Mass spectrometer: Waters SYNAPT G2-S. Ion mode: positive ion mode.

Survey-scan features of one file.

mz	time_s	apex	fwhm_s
113.9640	10	2.1e3	35
230.8905	23	1.2e3	28
399.8310	23	3.2e2	16
166.9337	26	3.2e2	16
157.0829	26	2.9e2	20
130.0865	38	6.4e3	42
110.0716	43	1.0e4	17
156.0769	43	6.4e3	38
347.0858	47	7.4e3	21
162.0762	47	7.2e3	30
355.0729	47	6.8e3	42
144.0657	47	4.0e3	30
127.0397	47	3.5e3	25
528.0722	47	3.0e3	21
189.1598	47	1.6e3	35
526.1721	52	1.4e4	26
116.0709	52	4.5e3	47
299.0992	52	3.1e3	21
273.1432	52	2.6e3	30
211.1059	52	1.9e3	52
283.0182	55	7.1e3	21
268.0512	60	1.2e4	26
399.1431	60	1.2e4	21
270.0635	60	9.9e3	25
262.1278	60	9.4e3	43
273.1075	60	9.3e3	21
126.0224	60	8.4e3	25
331.1104	60	6.0e3	25
252.0535	60	4.8e3	21
180.0870	60	3.7e3	35
291.1546	60	3.5e3	30
309.1645	60	3.0e3	35
164.9882	60	2.6e3	21
295.1489	60	2.5e3	35
129.1027	60	2.5e3	51
348.0917	60	2.4e3	25
175.1188	60	2.4e3	26
147.1132	60	1.8e3	35
259.1286	60	1.4e3	39
252.0772	64	9.3e3	17
288.2015	64	7.1e3	16
248.1129	64	5.2e3	16
112.1125	64	4.8e3	43
457.1669	64	4.5e3	21
148.0607	64	3.7e3	25
181.0833	64	3.6e3	25
198.0878	64	2.8e3	26
721.1467	64	2.5e3	26
396.0342	64	2.0e3	16
188.1756	64	2.0e3	21
763.1423	64	1.9e3	30
204.0861	64	1.4e3	35
171.1491	64	1.0e3	121
560.0766	68	8.6e3	16
304.1606	68	5.9e3	43
582.0581	68	4.9e3	21
442.9635	68	4.8e3	21
277.1016	68	3.5e3	16
601.1033	68	3.4e3	17
584.0726	68	3.0e3	16
353.0909	68	2.7e3	12
146.0924	68	2.3e3	16
629.1857	68	1.5e3	25
295.0997	68	1.5e3	25
185.0951	68	1.3e3	16
642.0778	68	1.3e3	16
426.9897	73	1.4e4	25
204.1230	73	1.2e4	33
408.0069	73	6.6e3	29
402.0192	73	5.1e3	30
387.0083	73	4.8e3	38
167.0915	73	4.1e3	34
169.0357	73	4.0e3	21
535.1608	73	4.0e3	22
428.0349	73	4.0e3	50
292.1169	73	3.7e3	29
229.1541	73	3.4e3	42
630.0686	73	3.1e3	25
133.0321	73	2.7e3	25
668.0220	73	2.5e3	25
739.0911	73	2.3e3	17
711.1246	73	2.2e3	21
646.0380	73	2.0e3	29
750.0357	73	1.7e3	17
287.1348	73	1.6e3	33
589.0453	73	1.4e3	22
363.0867	73	1.3e3	17
405.0081	73	1.1e3	17
481.9548	73	9.6e2	26
360.1838	76	1.3e4	12
333.1396	76	1.2e4	34
392.0325	76	1.1e4	26
386.0458	76	9.9e3	26
364.0635	76	6.0e3	25
401.9879	76	5.9e3	26
234.9973	76	4.1e3	29
670.2525	76	3.8e3	22
717.1108	76	3.6e3	21
652.0490	76	3.2e3	33
542.0656	76	3.0e3	38
198.9679	76	3.0e3	17
665.1154	76	3.0e3	29
239.9938	76	2.9e3	12
524.0551	76	2.8e3	42
696.1146	76	2.8e3	21
241.0798	76	2.4e3	26
740.0765	76	2.2e3	21
180.0993	76	2.0e3	17
408.9876	76	2.0e3	17
744.0783	76	1.7e3	42
424.0027	76	1.3e3	17
498.9563	76	1.3e3	29
139.0511	76	1.3e3	22
444.0999	76	1.1e3	21
196.0730	76	1.1e3	17
191.9729	76	1.0e3	21
756.0640	76	9.5e2	17
310.1277	81	1.3e4	42
119.0495	81	1.3e4	29
371.0356	81	1.1e4	29
123.0442	81	9.1e3	21
179.0674	81	4.5e3	21
118.0655	81	4.0e3	26
175.0074	81	3.9e3	21
182.0812	81	3.8e3	34
149.0600	81	3.7e3	26
393.0160	81	3.4e3	29
131.0497	81	3.0e3	26
204.0329	81	2.1e3	37
119.0725	81	2.0e3	21
408.0289	81	1.9e3	22
276.0888	81	1.8e3	21
121.0651	81	1.8e3	21
444.0297	81	1.7e3	34
136.9316	81	1.5e3	29
174.0385	81	1.3e3	17
605.0079	81	1.1e3	22
159.0278	85	1.3e4	33
210.0498	85	9.4e3	24
147.0442	85	7.9e3	29
165.0548	85	6.8e3	29
350.1196	85	4.1e3	38
188.0683	85	3.0e3	24
515.1425	85	2.4e3	17
215.1025	85	2.2e3	24
357.2127	85	2.2e3	38
611.0257	85	2.1e3	37
226.0231	85	1.6e3	17
264.1228	85	1.6e3	29
191.0026	85	1.0e3	21
136.0144	90	1.1e4	16
290.1339	90	5.2e3	24
406.1433	90	3.5e3	33
204.0610	90	2.6e3	21
564.0490	90	2.3e3	29
335.1287	90	2.3e3	16
181.0099	90	2.1e3	21
428.1270	90	1.8e3	24
236.9929	90	1.7e3	16
395.0924	90	1.5e3	21
466.0130	90	1.3e3	16
599.1713	90	1.2e3	21
259.0378	90	1.1e3	21
462.0523	90	8.9e2	21
541.1716	93	1.4e4	26
557.1432	93	6.6e3	24
379.1198	93	6.2e3	29
176.0656	93	5.1e3	21
446.0822	93	4.3e3	29
226.0447	93	3.8e3	26
596.1679	93	3.7e3	21
680.2045	93	3.2e3	21
161.0923	93	3.1e3	24
113.0349	93	2.9e3	24
333.0849	93	2.5e3	21
677.1912	93	1.9e3	38
156.0422	93	1.7e3	16
216.0534	93	1.6e3	29
758.2180	93	1.5e3	29
686.0999	93	1.2e3	26
431.2337	93	7.5e2	43
312.1159	97	9.2e3	24
556.1353	97	7.8e3	38
424.1005	97	6.6e3	34
703.2231	97	6.3e3	33
578.1174	97	4.8e3	29
106.0292	97	4.1e3	21
289.0410	97	3.7e3	29
636.2668	97	3.2e3	29
205.0639	97	2.8e3	12
212.0528	97	2.7e3	24
329.0281	97	2.7e3	29
301.1430	97	2.6e3	16
295.0584	97	2.3e3	38
719.1961	97	2.1e3	29
135.0169	97	2.1e3	21
334.0936	97	2.0e3	26
251.1126	97	1.9e3	42
558.1382	97	1.7e3	21
238.9746	97	1.7e3	17
450.0170	97	1.5e3	38
594.0864	97	1.5e3	29
310.1853	97	9.3e2	24
404.1735	102	6.4e3	12
342.0720	102	3.7e3	29
717.0520	102	3.0e3	47
697.0656	102	2.9e3	34
298.0515	102	2.9e3	34
713.0314	102	1.8e3	46
369.2131	102	1.6e3	29
361.2076	102	1.6e3	54
699.0468	102	1.4e3	29
727.0056	102	1.4e3	59
695.0699	106	9.6e3	42
262.0891	106	7.2e3	42
326.1223	106	5.0e3	33
278.0648	106	3.8e3	17
253.1179	106	3.7e3	24
189.0753	106	3.0e3	38
705.0234	106	3.0e3	26
358.0458	106	3.0e3	21
693.0580	106	2.7e3	29
677.0717	106	2.6e3	29
218.0648	106	2.5e3	24
696.0512	106	2.3e3	26
322.0528	106	1.4e3	33
611.1414	106	1.2e3	26
383.0831	106	1.1e3	17
310.1732	106	9.5e2	55
670.0773	111	5.5e3	34
675.0843	111	5.2e3	34
522.0672	111	5.0e3	34
215.1387	111	4.8e3	29
298.1864	111	4.7e3	62
617.1277	111	3.9e3	34
358.0724	111	2.8e3	29
294.1444	111	2.6e3	17
362.0438	111	2.6e3	24
664.0735	111	2.5e3	34
348.1695	111	2.5e3	55
334.5424	111	2.4e3	34
204.1338	111	2.3e3	42
468.0997	111	2.1e3	17
382.0879	111	2.0e3	51
659.5870	111	1.7e3	33
377.0549	111	1.5e3	24
266.5614	111	1.3e3	21
683.5753	111	1.3e3	29
614.1171	111	1.2e3	17
329.1927	111	1.0e3	33
252.0490	111	1.0e3	33
370.1217	111	9.7e2	21
613.2229	111	9.2e2	17
688.0499	114	1.1e4	42
199.0713	114	6.0e3	34
344.0879	114	5.1e3	34
142.0501	114	3.3e3	34
227.1387	114	3.3e3	24
360.0604	114	2.5e3	16
181.0608	114	2.5e3	29
193.0636	114	2.3e3	24
704.0275	114	2.2e3	38
131.0454	114	2.1e3	38
215.5399	114	1.9e3	24
618.1091	114	1.9e3	24
680.5701	114	1.6e3	24
670.5749	114	1.5e3	21
670.1768	114	1.4e3	24
164.0566	114	1.3e3	16
391.0727	114	1.1e3	21
635.2432	114	1.0e3	21
714.0374	114	9.7e2	34
179.0484	119	1.3e4	34
177.0331	119	1.3e4	34
211.0204	119	9.1e3	34
209.0047	119	7.9e3	34
261.0535	119	7.2e3	29
288.0639	119	6.6e3	29
671.0749	119	5.4e3	34
711.0387	119	5.2e3	42
639.1339	119	4.8e3	33
267.5550	119	4.6e3	29
233.0584	119	4.4e3	29
261.5344	119	4.4e3	38
213.1229	119	3.8e3	38
270.5649	119	3.8e3	26
298.0769	119	3.4e3	29
185.0381	119	3.4e3	38
162.0219	119	3.3e3	29
340.0604	119	2.9e3	29
243.5598	119	2.7e3	29
145.0609	119	2.6e3	29
237.1343	119	2.6e3	26
705.0309	119	2.5e3	34
605.0519	119	2.3e3	38
353.0150	119	2.2e3	46
176.0375	119	2.1e3	21
256.0920	119	2.1e3	29
761.2307	119	2.0e3	45
662.0837	119	2.0e3	24
317.0499	119	1.9e3	24
317.5425	119	1.8e3	29
684.0769	119	1.8e3	34
337.0627	119	1.7e3	29
297.5449	119	1.7e3	34
535.1856	119	1.7e3	38
260.5628	119	1.7e3	29
655.0951	119	1.6e3	21
698.0493	119	1.5e3	50
325.5285	119	1.4e3	24
520.1139	119	1.3e3	29
686.0534	119	1.3e3	21
346.0477	119	1.3e3	29
215.0478	119	1.2e3	33
323.0354	119	1.2e3	21
614.4109	119	1.2e3	24
246.5636	119	1.1e3	21
724.0260	119	9.5e2	29
416.2222	119	9.2e2	21
260.1961	119	9.1e2	50
252.0743	119	7.2e2	38
290.0559	123	1.4e4	34
466.1041	123	1.3e4	34
276.5659	123	8.7e3	33
318.0725	123	8.5e3	33
421.0831	123	8.2e3	38
308.5823	123	7.8e3	29
350.1798	123	7.8e3	24
238.0508	123	7.7e3	29
334.0417	123	7.0e3	33
278.1317	123	6.8e3	21
265.0301	123	5.8e3	34
258.1095	123	5.6e3	38
224.0533	123	5.5e3	34
173.1288	123	5.4e3	33
245.0587	123	4.4e3	38
550.1246	123	4.4e3	59
467.0881	123	4.4e3	34
335.0421	123	4.2e3	29
140.0167	123	3.0e3	34
361.0013	123	2.7e3	38
658.5865	123	2.6e3	29
475.0934	123	2.5e3	33
142.0323	123	2.5e3	34
362.0068	123	2.5e3	33
378.0089	123	2.5e3	38
672.5831	123	2.5e3	29
345.0278	123	2.4e3	51
319.0679	123	2.3e3	16
211.0712	123	2.1e3	29
132.1023	123	2.1e3	38
170.0272	123	1.9e3	38
614.3374	123	1.8e3	29
338.0442	123	1.8e3	33
274.1034	123	1.8e3	34
241.1543	123	1.8e3	55
614.2265	123	1.7e3	21
679.0609	123	1.7e3	26
294.5398	123	1.6e3	33
144.1021	123	1.5e3	46
302.5254	123	1.5e3	43
339.0543	123	1.4e3	26
359.9946	123	1.3e3	38
484.2741	123	1.3e3	62
677.5607	123	1.3e3	24
278.5720	123	1.3e3	37
700.0469	123	1.2e3	24
219.0581	123	1.1e3	17
288.5403	123	1.1e3	21
613.7289	123	1.0e3	21
613.1019	123	1.0e3	24
247.0577	123	9.5e2	33
619.1199	123	9.4e2	24
344.0220	123	8.7e2	33
381.0839	126	1.2e4	50
402.1248	126	8.5e3	21
230.1385	126	7.8e3	29
477.0703	126	3.0e3	29
710.0332	126	1.9e3	51
330.0712	126	1.8e3	34
336.0401	126	1.6e3	38
382.0977	126	1.6e3	17
212.1276	126	1.3e3	33
660.1222	126	1.3e3	34
150.0552	126	1.0e3	74
354.0151	126	9.7e2	24
316.1353	131	1.2e4	29
258.1331	131	1.0e4	33
232.1539	131	9.5e3	41
218.1385	131	7.8e3	38
159.1128	131	4.4e3	21
122.0239	131	3.8e3	13
188.0705	131	2.7e3	50
294.1528	131	2.1e3	21
839.2437	131	1.6e3	71
159.0659	131	1.2e3	34
723.0675	131	1.1e3	33
691.2139	131	8.7e2	26
455.0880	135	5.4e3	34
842.2535	135	4.3e3	38
